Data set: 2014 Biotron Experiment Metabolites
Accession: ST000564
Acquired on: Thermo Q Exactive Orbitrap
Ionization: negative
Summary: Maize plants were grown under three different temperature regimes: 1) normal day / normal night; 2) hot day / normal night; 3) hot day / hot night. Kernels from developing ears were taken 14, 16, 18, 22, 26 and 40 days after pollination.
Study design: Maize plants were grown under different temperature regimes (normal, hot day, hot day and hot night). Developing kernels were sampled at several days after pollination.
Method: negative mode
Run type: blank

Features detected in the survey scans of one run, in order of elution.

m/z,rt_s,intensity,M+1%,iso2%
118.9267,594,4.0e4,-,-
193.0900,594,2.3e4,-,-
168.9891,594,2.0e4,-,-
190.1163,594,1.6e4,-,-
140.9861,594,6.5e4,-,-
78.9584,594,3.0e4,-,-
90.9801,595,3.6e4,-,-
113.1100,595,1.9e4,-,-
225.0615,595,1.8e4,-,-
141.0192,595,1.6e4,-,-
112.9603,595,2.2e4,-,-
90.9851,595,2.0e4,-,-
213.1131,596,1.5e4,-,-
113.0172,596,4.2e4,-,-
91.0258,596,3.5e4,-,-
135.0199,596,1.7e4,-,-
396.8910,596,2.0e4,-,-
126.0308,596,1.8e4,-,-
218.9996,597,1.5e4,-,-
90.9802,598,3.4e4,-,-
190.9913,598,2.0e4,-,-
208.9839,598,1.8e4,-,-
189.8889,598,1.7e4,-,-
384.8612,598,1.6e4,-,-
113.0105,598,2.3e4,-,-
91.0212,598,1.9e4,-,-
223.0949,598,6.5e4,-,-
100.9333,599,4.4e4,-,-
414.8896,599,2.2e4,-,-
126.9791,599,1.2e5,-,-
291.0821,599,2.3e4,-,-
126.0196,599,1.8e4,-,-
123.0087,599,1.8e4,-,-
112.9541,600,3.6e4,-,-
183.9915,600,4.8e4,-,-
118.9267,600,4.0e4,-,-
331.1395,600,2.2e4,-,-
224.9990,600,2.0e4,-,-
142.9815,600,1.7e4,-,-
91.0932,600,1.5e4,-,-
118.9326,600,1.5e4,-,-
296.9810,601,2.3e4,-,-
132.9917,601,1.8e4,-,-
174.9814,601,1.7e4,-,-
118.9267,601,3.8e4,-,-
185.0817,602,1.6e4,-,-
259.9186,602,1.6e4,-,-
143.0349,602,2.1e4,-,-
250.9758,602,1.6e4,-,-
232.9347,602,1.5e4,-,-
113.0172,603,4.0e4,-,-
91.0260,603,3.5e4,-,-
343.2119,603,2.4e4,-,-
157.0504,603,1.6e4,-,-
182.9774,604,3.5e4,-,-
180.9887,604,2.6e4,-,-
213.0555,604,2.3e4,-,-
138.0308,604,1.6e4,-,-
118.9267,604,3.3e4,-,-
314.9233,604,2.0e4,-,-
241.1081,605,3.7e4,13,-
239.0923,605,3.2e4,-,-
181.9761,605,8.1e4,-,-
195.1024,605,2.6e4,-,-
208.9167,605,1.6e4,-,-
112.9535,605,4.1e4,-,-
90.9800,605,3.5e4,-,-
198.8941,605,3.1e4,-,-
191.9284,605,1.9e4,-,-
229.9969,605,1.7e4,-,-
150.0016,606,1.5e4,-,-
72.9924,606,2.0e4,-,-
118.9267,607,3.4e4,-,-
140.9861,607,6.9e4,-,-
345.9009,607,1.9e4,-,-
120.0201,607,1.8e4,-,-
222.9152,607,1.8e4,-,-
262.9758,607,1.8e4,-,-
170.9443,608,1.1e5,-,-
137.0243,608,9.5e4,-,-
328.9030,608,3.3e4,-,-
205.0116,608,1.6e4,-,-
75.0080,609,6.4e4,-,-
91.0261,609,3.5e4,-,-
582.8806,609,2.5e4,-,-
140.0351,609,2.1e4,-,-
113.0104,609,2.1e4,-,-
113.0173,609,4.2e4,-,-
173.1179,609,2.9e4,-,-
296.1473,609,2.1e4,-,-
112.9549,609,2.0e4,-,-
90.9811,609,1.6e4,-,-
118.9266,610,3.7e4,-,-
180.9889,610,2.3e4,-,-
91.0219,610,1.7e4,-,-
192.9704,610,1.6e4,-,-
388.9685,610,1.5e4,-,-
135.0199,610,1.9e4,-,-
249.0227,610,3.1e4,-,-
347.2436,610,2.9e4,-,-
